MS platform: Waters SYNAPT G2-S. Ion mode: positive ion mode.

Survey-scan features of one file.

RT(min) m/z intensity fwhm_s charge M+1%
17.76 318.862 3.5e2 47 - -
17.76 429.767 3.3e2 67 - -
17.76 409.806 3.0e2 43 - -
17.76 313.877 2.8e2 39 - -
17.76 425.785 2.7e2 32 - -
17.76 269.912 2.1e2 20 - -
17.76 479.778 1.9e2 50 - -
17.83 385.805 3.8e2 43 - -
17.83 390.821 2.7e2 27 - -
17.83 576.229 2.5e2 24 - -
17.83 296.902 2.5e2 99 - -
17.83 309.851 2.4e2 35 - -
17.83 269.906 2.3e2 35 - -
17.83 470.805 2.2e2 27 - -
17.83 349.813 2.1e2 31 - -
17.89 309.870 4.0e2 28 - -
17.89 412.759 3.5e2 35 - -
17.89 286.920 3.4e2 47 - -
17.97 339.833 9.0e2 185 - -
17.97 379.789 4.8e2 28 - -
17.97 381.821 3.2e2 24 - -
17.97 457.769 3.0e2 20 - -
17.97 368.841 2.8e2 28 - -
17.97 267.876 2.7e2 52 - -
17.97 422.852 2.5e2 28 - -
17.97 398.794 2.1e2 24 - -
17.97 450.744 1.8e2 28 - -
17.97 428.765 1.5e2 36 - -
18.03 379.825 6.6e2 55 - -
18.03 397.798 3.2e2 28 - -
18.03 352.827 2.8e2 31 - -
18.03 389.777 2.4e2 36 - -
18.03 381.812 1.9e2 31 - -
18.03 358.844 1.8e2 55 - -
18.03 568.720 1.7e2 24 - -
18.03 470.753 1.6e2 35 - -
18.11 337.857 3.1e2 20 - -
18.11 373.812 2.4e2 57 - -
18.11 466.755 2.1e2 20 - -
18.11 263.875 2.1e2 42 - -
